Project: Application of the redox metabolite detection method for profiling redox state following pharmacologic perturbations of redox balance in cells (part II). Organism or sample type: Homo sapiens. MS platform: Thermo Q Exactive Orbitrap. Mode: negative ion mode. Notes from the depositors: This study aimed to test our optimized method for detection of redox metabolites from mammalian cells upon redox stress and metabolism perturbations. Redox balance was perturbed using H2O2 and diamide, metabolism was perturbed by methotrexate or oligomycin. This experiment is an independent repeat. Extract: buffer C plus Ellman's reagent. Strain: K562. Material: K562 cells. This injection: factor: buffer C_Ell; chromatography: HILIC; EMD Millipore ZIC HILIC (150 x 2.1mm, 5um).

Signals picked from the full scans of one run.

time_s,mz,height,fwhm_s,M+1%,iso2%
421,152.023,6.9e4,11,-,-
423,405.030,2.9e5,38,18,-
423,343.029,1.6e5,38,14,-
423,213.002,1.5e5,39,-,-
423,191.011,9.1e4,13,-,-
423,129.014,8.6e4,13,-,-
423,281.028,8.1e4,40,-,-
423,384.098,7.9e4,38,-,-
423,251.018,7.9e4,40,-,-
423,348.980,7.5e4,26,-,-
423,423.040,7.4e4,41,-,-
423,294.180,6.2e4,47,-,-
424,387.019,1.5e5,39,-,-
425,115.004,4.5e5,15,-,-
425,187.098,3.9e5,15,-,-
425,173.057,1.7e5,13,-,-
425,115.040,1.1e5,121,-,-
425,191.029,8.3e4,17,-,-
425,188.940,7.8e4,22,-,-
425,402.109,7.6e4,24,-,-
427,334.023,3.9e5,16,8,-
427,122.968,8.8e4,72,-,-
427,129.015,6.6e4,13,-,-
430,233.031,1.5e5,11,-,-
430,245.039,1.3e5,22,-,-
430,205.160,1.2e5,115,-,-
431,369.008,9.2e4,42,-,-
431,322.003,7.0e4,20,-,-
432,289.029,1.0e6,17,16,-
432,235.122,2.3e5,105,-,-
432,152.981,1.9e5,93,-,-
432,391.572,1.9e5,15,35,-
432,355.001,1.6e5,13,18,11
432,168.013,9.8e4,83,-,-
432,127.004,8.4e4,104,-,-
432,525.046,7.8e4,16,-,-
432,325.018,6.3e4,30,-,-
432,228.000,6.3e4,15,-,-
434,784.155,3.8e5,17,36,-
434,114.053,1.3e5,9,-,-
434,226.072,7.0e4,9,-,-
436,347.026,8.9e5,75,13,-
436,120.070,4.7e5,13,-,-
436,365.037,2.8e5,68,-,-
436,321.047,1.9e5,67,-,-
436,208.986,1.8e5,11,-,-
436,187.109,1.4e5,13,-,-
436,239.140,1.3e5,53,-,-
436,286.920,1.2e5,56,-,-
436,115.053,1.2e5,11,-,-
436,84.009,1.0e5,104,-,-
436,176.028,7.3e4,85,-,-
436,303.036,7.2e4,21,-,-
438,99.009,9.8e5,22,-,-
438,100.986,3.3e5,104,-,-
438,429.152,1.7e5,25,22,-
438,355.053,1.1e5,22,-,-
438,177.041,7.4e4,37,-,-
438,75.045,7.2e4,91,-,-
438,157.051,7.2e4,17,-,-
438,210.034,6.6e4,61,-,-
438,137.987,6.3e4,22,-,-
440,143.108,7.9e5,52,-,-
440,573.117,2.7e5,16,32,19
440,265.057,1.0e5,13,-,-
440,96.978,6.5e4,69,-,-
440,308.013,6.4e4,22,-,-
440,338.026,6.4e4,22,-,-
440,398.048,6.3e4,10,-,-
443,405.105,3.8e5,13,19,-
443,376.066,2.8e5,17,19,-
443,286.054,2.1e5,14,28,-
443,246.062,1.2e5,17,-,-
443,421.117,6.7e4,11,-,-
444,236.024,6.5e4,15,-,-
445,202.049,1.0e6,17,9,-
445,351.075,5.1e5,12,13,-
445,168.078,3.8e5,17,-,-
445,229.959,3.3e5,15,-,-
445,394.076,2.6e5,12,10,-
445,275.041,2.4e5,15,11,-
445,185.969,2.0e5,17,-,-
445,332.076,1.8e5,17,16,-
445,370.946,1.6e5,13,-,-
445,586.180,1.6e5,9,26,-
445,180.075,1.4e5,9,-,-
445,350.078,1.2e5,10,-,-
445,180.059,1.1e5,15,-,-
445,74.991,8.9e4,113,-,-
445,350.089,8.6e4,10,-,-
445,300.026,8.0e4,12,-,-
445,427.087,7.6e4,7,-,-
445,369.085,6.4e4,11,-,-
445,138.968,6.3e4,17,-,-
445,119.050,6.1e4,17,-,-
445,320.076,6.0e4,15,-,-
446,383.123,1.0e6,11,18,-
446,354.084,4.2e5,12,13,-
446,344.986,1.5e5,13,-,-
447,190.094,9.8e5,15,-,-
447,186.087,3.5e5,15,-,-
447,372.095,3.1e5,12,14,-
447,204.088,3.1e5,13,-,-
447,171.030,2.6e5,22,-,-
447,391.155,2.3e5,13,15,46
447,163.040,1.9e5,15,-,-
447,242.041,1.8e5,19,13,-
447,350.031,1.3e5,11,-,-
447,264.077,1.2e5,6,-,-
447,215.020,1.1e5,17,-,-
447,293.052,8.3e4,15,-,-
447,392.061,8.0e4,10,11,-
447,174.041,7.5e4,43,-,-
447,181.064,6.8e4,13,-,-
447,196.062,6.7e4,17,-,-
447,402.062,6.6e4,24,-,-
447,608.162,6.2e4,10,40,-
447,189.091,6.1e4,15,-,-
448,265.074,4.3e5,9,11,-
449,189.077,1.4e5,13,-,-
449,93.035,1.1e5,106,-,-
449,212.076,7.8e4,15,-,-
449,118.015,7.6e4,69,-,-
449,218.023,6.0e4,15,-,-
451,149.046,8.7e5,15,-,-
451,91.022,8.1e5,13,-,-
451,219.032,6.4e5,9,8,-
451,297.047,5.9e5,14,9,-
451,112.988,4.5e5,15,-,-
451,158.003,4.2e5,13,-,-
451,279.036,1.8e5,12,-,-
451,168.082,1.5e5,119,-,-
451,218.035,1.5e5,9,-,-
451,374.997,1.4e5,15,21,-
451,380.048,1.4e5,40,-,-
451,305.033,1.3e5,11,-,-
451,253.002,9.7e4,8,-,-
451,356.037,9.7e4,22,-,-
451,393.093,8.9e4,19,-,-
451,135.045,7.9e4,50,-,-
451,107.024,6.9e4,11,-,-
451,155.001,6.3e4,24,-,-
451,179.035,6.1e4,9,-,-
451,173.082,6.1e4,41,-,-
451,304.049,6.0e4,13,34,-
453,341.073,1.8e5,13,16,-
453,212.024,1.8e5,15,-,-
453,144.111,9.0e4,104,-,-
460,101.024,8.0e5,65,-,-
460,323.063,1.1e5,29,-,-
460,386.035,6.7e4,18,-,-
460,188.940,6.4e4,15,-,-
462,142.999,8.0e5,11,-,-
462,222.099,2.7e5,11,10,-
462,283.069,1.2e5,13,-,-
462,293.069,7.9e4,15,-,-
462,366.988,7.6e4,17,-,-
462,228.099,6.1e4,15,-,-
464,99.009,7.7e5,22,-,-
464,185.082,6.6e4,78,-,-
465,259.005,6.3e5,12,7,3
465,233.031,1.1e5,17,-,-
466,255.032,9.9e4,17,-,-
466,142.015,7.7e4,24,-,-
466,191.010,6.8e4,11,-,-
466,398.059,6.0e4,38,-,-
469,403.556,9.8e5,13,26,-
469,383.115,1.9e5,15,17,-
469,364.053,1.6e5,34,-,-
469,90.971,1.5e5,115,-,-
469,159.066,8.1e4,15,-,-
469,283.030,6.7e4,18,-,-
469,149.034,6.2e4,30,-,-
469,248.700,6.1e4,11,-,-
469,255.019,5.9e4,12,-,-
470,226.997,7.1e5,34,9,34
470,378.074,1.1e5,20,-,-
471,130.015,7.5e5,35,5,-
471,808.124,6.8e5,15,29,11
471,254.698,5.2e5,13,-,-
471,158.987,2.3e5,15,-,-
471,132.030,2.1e5,15,-,-
471,162.041,2.1e5,52,-,-
471,382.064,1.5e5,21,-,-
471,257.031,1.5e5,11,-,-
471,253.093,1.3e5,12,-,-
471,191.039,1.1e5,41,-,-
471,830.104,1.1e5,13,-,-
471,207.034,7.8e4,50,-,-
471,380.073,6.5e4,12,-,-
471,246.984,6.2e4,7,-,-
472,303.035,7.2e4,23,-,-
473,173.093,8.0e5,13,10,-
473,366.110,5.4e5,13,-,-
473,143.035,4.5e5,15,-,-
473,215.033,3.5e5,15,-,-
473,353.073,2.9e5,16,10,-
473,119.035,2.8e5,30,-,-
473,131.035,1.8e5,20,-,-
473,95.014,1.2e5,15,-,-
